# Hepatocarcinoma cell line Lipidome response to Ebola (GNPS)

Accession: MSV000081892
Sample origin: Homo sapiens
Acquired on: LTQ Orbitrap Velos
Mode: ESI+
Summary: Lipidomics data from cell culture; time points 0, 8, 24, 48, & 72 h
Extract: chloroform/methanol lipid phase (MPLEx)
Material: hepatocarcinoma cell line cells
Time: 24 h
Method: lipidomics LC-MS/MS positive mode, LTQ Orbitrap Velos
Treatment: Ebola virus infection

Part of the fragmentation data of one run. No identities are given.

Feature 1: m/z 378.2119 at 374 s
```
361.1612(0.50);
360.3187(1.00);
359.4178(0.21);
343.2883(0.10);
322.0729(0.22);
321.1114(0.06);
320.2176(0.10);
319.2538(0.06);
317.7391(0.10);
315.3404(0.10);
278.1296(0.06);
264.2582(0.07);
248.1740(0.36);
231.1785(0.12);
195.1093(0.06);
157.0917(0.29);
155.1713(0.20);
142.1633(0.11);
139.0979(0.10);
125.0905(0.14);
123.1126(0.20);
113.0618(0.28);
111.0576(0.35);
109.1089(0.07);
101.0860(0.26);
99.0294(0.33);
97.0447(0.31);
95.0785(0.10)
```

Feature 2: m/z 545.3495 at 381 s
```
528.4512(0.49);
527.4575(1.00);
526.6261(0.29);
510.3174(0.24);
509.3138(0.25);
501.4196(0.10);
499.4945(0.09);
487.3612(0.22);
486.3275(0.08);
485.2008(0.20);
482.5472(0.07);
481.5343(0.08);
468.3985(0.07);
457.3029(0.13);
415.3458(0.29);
403.3039(0.17);
399.3957(0.07);
381.2231(0.07);
371.3235(0.08);
357.3226(0.07);
355.2647(0.07);
345.2118(0.07);
335.1220(0.06);
313.1765(0.09);
297.3580(0.11);
283.0809(0.07);
211.1218(0.07);
139.1393(0.07)
```

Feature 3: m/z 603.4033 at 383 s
```
586.4101(0.11);
585.4552(0.19);
584.8198(0.06);
568.3845(0.04);
567.4174(0.03);
559.3414(0.03);
557.4255(0.02);
545.2875(1.00);
543.3268(0.06);
529.3236(0.02);
527.4397(0.02);
526.6293(0.02);
515.1849(0.03);
489.3299(0.02);
473.3235(0.07);
343.2144(0.03);
265.1594(0.02)
```

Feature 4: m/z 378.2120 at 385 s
```
361.2393(0.51);
360.0930(1.00);
343.2917(0.10);
332.2952(0.19);
331.3911(0.09);
327.1890(0.07);
318.1841(0.19);
248.1565(0.42);
231.1571(0.16);
229.1945(0.10);
221.2186(0.08);
181.2210(0.12);
167.2059(0.09);
165.1482(0.10);
159.1515(0.08);
157.0833(0.30);
151.1058(0.14);
142.1308(0.07);
141.0933(0.24);
123.1216(0.35);
115.1421(0.57);
113.0837(0.36);
111.1470(0.33);
101.0173(0.29);
99.0496(0.60);
97.1148(0.38);
85.0826(0.14);
83.0247(0.08)
```

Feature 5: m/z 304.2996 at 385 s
```
304.2982(1.00);
287.2142(0.17);
286.2605(0.05);
276.2200(0.01);
269.2021(0.01);
260.2655(0.01);
258.1454(0.01);
246.2533(0.01);
227.0616(0.01);
212.2371(0.29);
184.9663(0.01);
155.1980(0.01);
122.1071(0.01);
101.1140(0.01);
99.1136(0.01);
91.0397(0.08)
```

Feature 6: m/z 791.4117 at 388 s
```
773.6738(0.04);
759.4975(0.03);
716.3907(0.76);
661.4362(0.03);
647.3271(0.06);
645.2671(0.20);
585.2334(0.08);
574.3765(0.04);
343.1960(1.00);
201.1158(0.17);
199.0837(0.33)
```

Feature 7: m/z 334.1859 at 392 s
```
317.7936(0.08);
317.1504(1.00);
316.3522(0.86);
306.3364(0.07);
299.1722(0.15);
298.0332(0.16);
290.1692(0.10);
276.2891(0.12);
274.3050(0.11);
204.1870(0.16);
169.1211(0.19);
167.1533(0.18);
163.1487(0.16);
157.0642(0.17);
155.1857(0.10);
149.0320(0.10);
143.1417(0.09);
141.0991(0.14);
138.9837(0.07);
127.0772(0.10);
125.1313(0.11);
115.0636(0.24);
113.1298(0.30);
111.0903(0.12);
101.1043(0.24);
99.0617(0.21);
97.0338(0.26);
95.1216(0.09)
```

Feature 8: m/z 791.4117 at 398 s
```
759.5200(0.02);
716.4355(0.87);
690.4749(0.03);
647.4629(0.06);
645.3625(0.18);
574.3383(0.04);
570.2745(0.02);
343.2291(1.00);
201.1195(0.16);
199.1102(0.33)
```

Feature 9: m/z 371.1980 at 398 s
```
355.1890(0.20);
353.3094(0.04);
315.1402(0.07);
271.2049(0.03);
215.0369(1.00);
211.0462(0.07);
165.0211(0.08);
159.0083(0.46);
83.0569(0.06)
```

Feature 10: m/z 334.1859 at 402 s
```
317.1967(1.00);
316.2023(0.84);
306.2492(0.14);
299.2594(0.12);
298.3580(0.10);
288.2136(0.07);
276.2652(0.12);
274.2308(0.18);
215.1837(0.10);
204.1783(0.08);
186.9778(0.05);
183.1759(0.10);
171.1718(0.27);
169.1880(0.29);
167.1645(0.25);
164.1674(0.11);
157.1534(0.17);
155.1925(0.08);
152.9954(0.05);
149.1777(0.15);
145.1193(0.09);
141.0858(0.06);
125.0716(0.06);
120.9769(0.08);
115.1384(0.16);
113.1506(0.20);
111.1498(0.17);
101.0489(0.32)
```

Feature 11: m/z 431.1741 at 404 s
```
414.2296(0.04);
413.3032(0.08);
395.2511(0.03);
375.1086(1.00);
353.2824(0.08);
335.1481(0.99);
319.0147(0.17);
311.3036(0.03);
279.1022(0.17);
271.2103(0.42);
243.1580(0.05);
241.2843(0.14);
223.1171(0.03);
215.1466(0.15);
213.1498(0.03);
159.1642(0.06)
```

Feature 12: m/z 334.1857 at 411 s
```
316.2209(0.03);
316.1933(0.04);
274.1801(0.02);
214.2419(0.02);
213.2411(0.37);
212.2380(0.19);
137.1148(0.02);
137.0968(0.02);
136.1130(0.05);
123.0810(0.03);
121.0922(0.04);
120.0890(0.61);
119.0857(1.00);
113.0596(0.03);
99.0439(0.05);
97.0647(0.04)
```

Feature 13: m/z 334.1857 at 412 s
```
317.1884(0.84);
316.2574(1.00);
299.2984(0.14);
298.3113(0.10);
276.1364(0.11);
274.2045(0.10);
241.2272(0.08);
220.2137(0.09);
214.2581(0.09);
212.1860(0.37);
204.2279(0.10);
171.1664(0.12);
169.1607(0.20);
167.1240(0.10);
165.1862(0.09);
157.0863(0.13);
155.1475(0.10);
149.1787(0.14);
137.1495(0.11);
127.1169(0.09);
120.1247(0.29);
119.1435(0.40);
115.1252(0.21);
113.0810(0.20);
111.1346(0.07);
109.1221(0.10);
101.1314(0.18);
99.1018(0.14)
```

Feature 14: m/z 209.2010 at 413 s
```
191.0866(1.00);
182.2058(0.06);
167.0357(0.48);
163.0809(0.05);
153.0914(0.03);
149.0419(0.78);
133.1216(0.02);
123.1289(0.02);
121.0787(0.02);
113.0701(0.03)
```

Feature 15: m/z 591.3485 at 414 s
```
574.4288(0.79);
573.4780(1.00);
572.7029(0.11);
556.4084(0.04);
555.3077(0.07);
545.4076(0.04);
533.2988(0.09);
532.6059(0.04);
531.2866(0.14);
529.4936(0.04);
517.4035(0.04);
515.4200(0.02);
503.5004(0.04);
491.3887(0.03);
477.3013(0.03);
475.4412(0.02);
461.2448(0.11);
459.3292(0.02);
447.3965(0.03);
419.2787(0.04);
405.2604(0.04);
403.3496(0.03);
401.2737(0.02);
347.2346(0.04);
319.2102(0.03);
291.1935(0.03);
255.2623(0.02);
211.1332(0.02)
```

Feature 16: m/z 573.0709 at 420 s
```
564.2044(0.07);
556.4067(0.15);
555.4003(1.00);
554.4349(0.36);
538.3207(0.10);
537.3360(0.16);
529.4197(0.10);
517.1663(0.17);
515.3582(0.13);
514.3233(0.06);
513.2889(0.16);
512.3486(0.06);
497.3675(0.06);
485.3352(0.11);
443.2942(0.22);
441.2501(0.08);
399.0255(0.06);
387.2446(0.11);
383.2273(0.09);
329.2840(0.06);
328.2396(0.06);
327.2124(0.20);
283.2799(0.06);
255.0511(0.07);
253.1667(0.07);
229.1153(0.06);
184.1257(0.09);
123.1459(0.07)
```

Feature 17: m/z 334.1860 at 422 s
```
214.2443(0.04);
213.2409(0.42);
212.2378(0.26);
121.0925(0.04);
120.0889(0.71);
119.0856(1.00)
```

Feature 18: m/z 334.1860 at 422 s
```
317.1258(1.00);
316.1790(0.83);
299.2849(0.13);
283.2224(0.06);
276.2477(0.15);
274.1762(0.07);
271.2735(0.07);
224.9977(0.09);
222.2305(0.09);
217.1569(0.06);
215.1319(0.08);
212.2320(0.78);
204.1537(0.09);
201.2539(0.05);
200.1225(0.06);
193.1782(0.06);
171.1618(0.16);
169.1302(0.07);
167.0521(0.09);
149.1760(0.19);
139.1204(0.14);
127.1692(0.06);
123.0803(0.10);
120.0324(0.63);
119.1041(0.74);
115.1167(0.35);
109.1165(0.30);
101.1089(0.36)
```

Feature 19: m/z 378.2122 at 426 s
```
363.3441(0.09);
361.1453(0.69);
360.2765(1.00);
359.2657(0.11);
343.3135(0.13);
327.1912(0.11);
320.3296(0.10);
318.0727(0.13);
315.2370(0.12);
311.3018(0.11);
264.2096(0.09);
248.1955(0.36);
191.0594(0.14);
157.1649(0.23);
155.0336(0.08);
142.1472(0.14);
141.0696(0.22);
139.1609(0.09);
137.1476(0.08);
135.0673(0.10);
123.1551(0.23);
115.0533(0.50);
111.1413(0.22);
108.9891(0.14);
99.0512(0.40);
97.0377(0.37);
85.0218(0.11);
83.1196(0.15)
```

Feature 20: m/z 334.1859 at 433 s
```
215.2568(0.04);
213.2412(0.32);
212.2378(0.19);
121.0922(0.03);
120.0890(0.65);
119.0857(1.00)
```

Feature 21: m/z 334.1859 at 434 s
```
317.2639(0.15);
316.2737(0.16);
299.3241(0.05);
298.2201(0.04);
215.2502(0.24);
214.2572(0.26);
213.2499(1.00);
212.1823(0.52);
121.1381(0.05);
120.0190(0.54);
119.0593(0.78);
97.1187(0.03);
91.0872(0.03)
```

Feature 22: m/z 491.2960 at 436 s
```
475.2733(0.73);
474.3625(1.00);
473.4006(0.94);
457.3295(0.21);
456.3772(0.10);
448.4546(0.08);
447.4569(0.10);
446.4229(0.09);
445.3900(0.10);
436.3572(0.08);
434.3957(0.11);
433.3821(0.08);
432.3555(0.19);
431.3997(0.14);
429.4092(0.13);
417.2800(0.09);
404.3743(0.16);
403.3395(0.38);
377.2478(0.08);
362.1269(0.55);
248.2395(0.07);
181.1731(0.08);
156.9792(0.17);
143.1157(0.07);
123.0417(0.18);
115.0825(0.11);
113.0788(0.10);
111.1037(0.10)
```

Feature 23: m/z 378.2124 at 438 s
```
361.2514(0.93);
360.3182(1.00);
359.4033(0.29);
343.2672(0.26);
342.2797(0.18);
332.3476(0.12);
321.3929(0.11);
318.3022(0.20);
290.3181(0.23);
287.0712(0.14);
257.2109(0.11);
248.2303(0.55);
230.7696(0.13);
171.1136(0.14);
157.1029(0.41);
155.1277(0.17);
142.1594(0.21);
141.1413(0.30);
139.1613(0.21);
137.1370(0.14);
123.1241(0.39);
115.1031(0.60);
113.0575(0.37);
111.1241(0.23);
101.0914(0.40);
99.1335(0.43);
97.1201(0.38);
85.1135(0.19)
```

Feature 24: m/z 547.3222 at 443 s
```
538.7094(0.02);
530.4000(0.30);
529.4269(1.00);
528.4333(0.44);
512.3365(0.05);
511.4386(0.05);
503.3562(0.02);
501.5151(0.05);
491.3907(0.02);
490.3583(0.02);
489.3533(0.08);
487.3245(0.13);
485.5257(0.05);
473.4024(0.02);
471.4040(0.02);
459.4534(0.12);
447.3596(0.02);
435.3257(0.03);
417.2520(0.12);
403.2863(0.02);
345.2951(0.02);
341.1581(0.02);
331.2564(0.02);
311.2827(0.03);
303.2055(0.02);
237.2630(0.02);
185.1105(0.04);
183.9946(0.18)
```

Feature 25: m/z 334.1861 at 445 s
```
316.2850(0.03);
215.2567(0.05);
214.2416(0.02);
213.2411(0.27);
212.2378(0.18);
121.0922(0.04);
120.0890(0.69);
119.0856(1.00)
```

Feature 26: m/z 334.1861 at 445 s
```
317.2156(0.47);
316.2022(1.00);
306.2384(0.07);
299.2255(0.15);
298.2652(0.19);
288.2278(0.11);
275.1415(0.08);
273.0882(0.06);
264.1071(0.07);
214.2557(0.30);
212.2490(0.46);
204.1650(0.10);
171.1198(0.18);
169.1697(0.14);
157.1398(0.11);
149.0515(0.07);
137.0723(0.07);
127.0775(0.06);
124.9605(0.06);
123.0993(0.06);
121.0885(0.08);
120.1511(0.51);
119.1596(0.77);
115.1210(0.15);
113.0495(0.13);
111.0979(0.18);
99.0901(0.09);
97.1307(0.13)
```

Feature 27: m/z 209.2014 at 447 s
```
191.0707(1.00);
182.2190(0.07);
173.2018(0.03);
167.1032(0.51);
163.1939(0.05);
153.1792(0.02);
151.1638(0.04);
149.0547(0.86);
139.1514(0.04);
123.1662(0.02);
113.1389(0.03)
```

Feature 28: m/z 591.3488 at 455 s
```
574.5493(0.51);
573.4890(1.00);
572.6141(0.12);
556.4239(0.07);
555.5391(0.10);
547.4545(0.05);
545.4832(0.06);
533.3952(0.16);
531.3683(0.18);
529.4976(0.09);
517.4586(0.07);
515.4149(0.06);
503.3604(0.10);
491.3091(0.06);
489.5687(0.04);
487.5593(0.06);
477.3438(0.06);
471.4195(0.05);
461.2874(0.16);
447.4002(0.05);
433.3009(0.05);
419.3866(0.05);
417.4524(0.04);
405.4607(0.04);
403.3053(0.08);
347.2393(0.06);
313.1360(0.04);
293.1374(0.04)
```

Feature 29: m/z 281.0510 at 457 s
```
264.3063(0.03);
263.2226(1.00);
253.2308(0.05);
245.2564(0.30);
239.1972(0.03);
235.2886(0.08);
233.2802(0.04);
222.2436(0.02);
221.1642(0.13);
209.1157(0.04);
207.0768(0.06);
205.1760(0.06);
203.1952(0.04);
195.1641(0.04);
193.1160(0.08);
187.1592(0.04);
180.2344(0.04);
175.1442(0.04);
169.2210(0.03);
153.1075(0.03);
151.0585(0.02);
149.9475(0.03);
147.1172(0.03);
137.1366(0.05);
133.0264(0.04)
```

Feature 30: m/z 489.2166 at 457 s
```
489.2173(0.39);
433.1547(0.23);
377.0919(1.00);
321.0292(0.65);
241.0629(0.03);
175.0160(0.02);
165.0313(0.04);
147.0209(0.15);
117.0101(0.03)
```

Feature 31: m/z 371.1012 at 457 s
```
355.0709(0.67);
339.0386(0.03);
299.0620(0.06);
285.0102(1.00);
281.0515(0.08);
268.9790(0.03);
266.9997(0.37);
149.0452(0.05)
```

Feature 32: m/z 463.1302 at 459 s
```
454.9395(0.05);
446.2783(0.28);
445.3682(1.00);
444.5372(0.26);
431.3022(0.04);
428.2012(0.09);
427.3509(0.18);
419.4312(0.06);
417.3077(0.13);
407.0258(0.05);
405.2586(0.13);
404.2834(0.06);
403.3389(0.24);
388.1956(0.05);
375.2805(0.11);
365.1288(0.04);
363.2777(0.06);
349.2667(0.08);
334.9904(0.06);
333.2242(0.05);
307.3824(0.05);
293.2801(0.05);
289.2388(0.04);
277.1844(0.04);
218.9114(0.04);
193.1461(0.04);
179.2156(0.04);
123.0044(0.11)
```

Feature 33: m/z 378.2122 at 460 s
```
361.2091(0.56);
360.3253(0.86);
343.3652(0.11);
323.2332(0.07);
322.0760(1.00);
320.9972(0.30);
320.0556(0.07);
290.2762(0.06);
289.3342(0.12);
287.1451(0.06);
280.0923(0.12);
248.1252(0.39);
231.1035(0.17);
196.1964(0.11);
195.1290(0.12);
157.1322(0.40);
155.1119(0.11);
142.1368(0.11);
141.1413(0.28);
139.1319(0.13);
137.1376(0.11);
123.1667(0.22);
113.0781(0.21);
111.0831(0.24);
101.0697(0.18);
99.0506(0.37);
97.0852(0.27);
82.9569(0.08)
```

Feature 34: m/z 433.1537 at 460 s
```
416.3136(0.02);
415.3156(0.07);
377.0892(1.00);
335.1594(0.43);
321.0173(0.14);
279.1178(0.14);
271.2140(0.06);
245.0075(0.05);
223.0622(0.04);
215.1316(0.06)
```

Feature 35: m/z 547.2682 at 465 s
```
529.3411(0.06);
528.3460(0.05);
459.3831(0.04);
322.7627(0.02);
237.2273(0.02);
232.8809(0.03);
232.2181(0.02);
185.0779(0.07);
184.0736(1.00);
149.1323(0.03);
133.0859(0.05);
121.1006(0.02);
109.1014(0.03);
105.1103(0.03);
104.1069(0.44);
97.0645(0.04);
95.0848(0.02)
```

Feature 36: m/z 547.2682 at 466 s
```
539.0093(0.02);
538.3063(0.03);
530.5027(0.24);
529.4290(1.00);
528.3994(0.63);
512.3856(0.05);
511.4200(0.07);
503.4751(0.03);
502.8160(0.02);
501.4872(0.04);
491.2536(0.08);
490.3237(0.02);
489.3296(0.04);
488.4820(0.02);
487.4405(0.06);
486.6989(0.03);
485.5320(0.05);
473.4380(0.03);
470.4742(0.03);
459.4544(0.08);
447.3630(0.03);
417.3288(0.06);
415.2111(0.03);
341.3268(0.03);
339.3078(0.02);
311.3238(0.05);
247.2707(0.03);
184.0350(0.16)
```

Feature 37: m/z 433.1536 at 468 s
```
416.2039(0.08);
415.3372(0.15);
414.3425(0.03);
397.3781(0.02);
387.4012(0.02);
377.0851(1.00);
375.2226(0.03);
373.0689(0.02);
335.1533(0.85);
321.0145(0.25);
279.0801(0.25);
271.1635(0.12);
245.0611(0.08);
223.1591(0.07);
215.1567(0.11);
159.1105(0.03)
```

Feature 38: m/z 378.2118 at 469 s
```
361.2137(0.60);
360.2971(1.00);
359.3984(0.20);
343.1255(0.09);
336.3033(0.09);
322.0872(0.15);
321.0857(0.08);
319.1931(0.08);
318.2602(0.20);
280.1331(0.10);
248.1250(0.36);
231.1374(0.12);
220.2501(0.07);
195.2324(0.21);
157.1237(0.19);
155.0916(0.08);
142.0969(0.09);
141.1503(0.12);
137.1155(0.09);
123.1071(0.27);
115.1030(0.36);
113.0926(0.23);
111.1214(0.22);
101.0945(0.18);
99.0760(0.39);
97.1228(0.32);
93.1134(0.09);
85.1060(0.17)
```

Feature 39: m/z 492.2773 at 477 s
```
484.1380(0.08);
475.2212(0.63);
474.3988(1.00);
473.4758(0.43);
457.3841(0.20);
456.6763(0.17);
447.3969(0.17);
446.4566(0.10);
445.4222(0.07);
441.4037(0.07);
436.2763(0.08);
434.3553(0.11);
433.4653(0.08);
432.3188(0.32);
431.1698(0.20);
429.3214(0.12);
425.2494(0.09);
417.3016(0.07);
404.3662(0.12);
403.3487(0.17);
362.2386(0.46);
345.2334(0.08);
248.1132(0.10);
156.9912(0.19);
141.1468(0.07);
123.0526(0.14);
113.0580(0.16);
111.0888(0.15)
```

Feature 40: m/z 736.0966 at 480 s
```
719.8046(0.03);
719.1461(1.00)
```

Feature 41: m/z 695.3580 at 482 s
```
687.4727(0.23);
686.7009(1.00);
678.4264(0.06);
677.4131(0.10);
672.9285(0.04);
663.7360(0.03);
658.8494(0.05);
657.3563(0.04);
651.3500(0.04);
637.4640(0.11);
635.4500(0.16);
607.2128(0.10);
595.4232(0.05);
565.3707(0.14);
549.3480(0.05);
536.2953(0.03);
521.4295(0.03);
477.3676(0.06);
451.2946(0.03);
450.3644(0.03);
437.1155(0.04);
407.4589(0.04);
391.2214(0.03);
353.2672(0.03);
349.2120(0.03);
337.2906(0.04);
251.0768(0.04);
245.2095(0.04)
```

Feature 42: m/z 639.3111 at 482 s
```
639.3124(0.15);
583.2495(1.00);
582.2467(0.30);
581.2455(0.02);
527.1871(0.32);
526.1842(0.16);
525.1802(0.03);
471.1243(0.03);
470.1217(0.02);
395.0921(0.07);
394.0902(0.09);
393.0865(0.06);
339.0292(0.02);
338.0276(0.03);
337.0240(0.04)
```

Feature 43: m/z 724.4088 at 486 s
```
707.6389(1.00);
706.5355(0.72);
705.5857(0.22);
694.4638(0.15);
689.4536(0.41);
688.3378(0.17);
680.3681(0.20);
678.5419(0.15);
677.2969(0.20);
664.4685(0.14);
663.5303(0.22);
638.4614(0.88);
637.8260(0.70);
603.1282(0.13);
594.4321(0.14);
591.8002(0.15);
521.1198(0.39);
518.3483(0.16);
435.2928(0.13);
418.4365(0.17);
403.0592(0.14);
379.2071(0.18);
364.3146(0.14);
362.0854(0.16);
350.2913(0.13);
347.2706(0.14);
309.2344(0.22);
297.1102(0.13)
```

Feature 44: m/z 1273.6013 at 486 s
```
1137.1200(0.03);
961.6744(0.04);
851.0335(0.04);
814.3993(0.03);
740.7394(0.04);
692.6015(0.03);
637.3059(0.25);
589.2172(0.04);
581.2431(1.00);
531.3114(0.03);
525.1815(0.38);
516.2086(0.03);
465.5365(0.03);
393.0860(0.09);
337.0239(0.06);
296.2533(0.03);
215.2601(0.03);
147.9689(0.03);
121.8989(0.03);
114.8687(0.03);
95.8789(0.03)
```

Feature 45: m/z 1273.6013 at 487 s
```
637.3494(1.00);
581.2557(0.38);
525.1656(0.12)
```

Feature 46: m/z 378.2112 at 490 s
```
361.2138(0.80);
360.2970(1.00);
343.2480(0.21);
342.2797(0.11);
320.3725(0.09);
319.3289(0.14);
318.2627(0.16);
311.2093(0.13);
265.1699(0.10);
248.1581(0.53);
231.1857(0.22);
195.2217(0.10);
165.0702(0.09);
157.1783(0.58);
153.1317(0.09);
145.0994(0.09);
142.1331(0.11);
141.0516(0.40);
139.1055(0.11);
138.1543(0.11);
137.1529(0.15);
127.1439(0.09);
123.1587(0.27);
113.0620(0.40);
111.1475(0.25);
101.1204(0.24);
99.1241(0.58);
97.0715(0.56)
```

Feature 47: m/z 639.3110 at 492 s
```
639.3120(0.16);
583.2493(1.00);
582.2466(0.22);
527.1866(0.31);
526.1844(0.14);
525.1761(0.02);
471.1199(0.02);
470.1190(0.02);
395.0918(0.08);
394.0899(0.09);
393.0869(0.06);
339.0304(0.03);
338.0267(0.04);
337.0251(0.03)
```

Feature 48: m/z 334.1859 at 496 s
```
317.2127(1.00);
316.2593(0.66);
299.1466(0.14);
287.7325(0.04);
284.3203(0.04);
276.2655(0.05);
274.1316(0.15);
257.3188(0.06);
243.1860(0.04);
234.1747(0.05);
204.2119(0.10);
187.1300(0.06);
171.1545(0.25);
169.1936(0.30);
167.0706(0.14);
155.1503(0.08);
153.1218(0.07);
149.0678(0.15);
143.1450(0.06);
139.0783(0.05);
135.0545(0.05);
131.1593(0.04);
127.1629(0.05);
123.1376(0.13);
113.1345(0.21);
111.0887(0.11);
99.0946(0.22);
97.1337(0.17)
```

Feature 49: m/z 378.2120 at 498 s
```
361.1895(0.77);
360.2863(1.00);
359.4062(0.24);
343.3017(0.20);
342.4058(0.10);
332.3755(0.09);
327.2104(0.08);
320.2757(0.09);
318.2626(0.15);
264.2265(0.08);
248.0973(0.40);
231.1465(0.15);
227.2423(0.09);
195.1485(0.11);
171.0548(0.10);
165.0736(0.12);
159.1708(0.08);
157.0761(0.22);
155.1406(0.09);
141.1738(0.28);
137.1657(0.14);
123.0423(0.26);
115.1084(0.40);
113.1204(0.37);
111.1079(0.37);
101.0849(0.24);
99.0733(0.52);
97.0707(0.60)
```

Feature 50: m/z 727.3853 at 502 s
```
727.3813(0.29);
669.3324(1.00);
613.2689(0.42);
557.2062(0.05);
469.0944(0.02);
423.1988(0.03);
419.8823(0.02);
381.1944(0.02);
369.1821(0.13);
367.1809(0.04);
309.1700(0.04);
281.1314(0.02);
267.1181(0.04);
253.1399(0.03);
253.1040(0.04);
251.1259(0.03);
237.1113(0.07);
221.1156(0.03);
211.0984(0.02);
209.0784(0.04);
197.0783(0.03);
195.1001(0.06);
193.0835(0.03);
184.0741(0.07);
181.0832(0.06);
179.0695(0.03);
137.0572(0.05);
123.0417(0.10)
```

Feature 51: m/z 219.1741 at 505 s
```
202.0687(0.02);
201.1741(1.00);
200.1631(0.05);
191.2138(0.27);
189.2104(0.04);
178.1174(0.06);
177.2290(0.40);
175.0577(0.17);
163.1739(0.26);
159.8884(0.02);
159.1597(0.60);
149.1916(0.15);
137.1100(0.06);
133.1239(0.02);
123.1269(0.08);
119.1450(0.06);
111.1083(0.06);
107.1342(0.06);
80.9841(0.03)
```
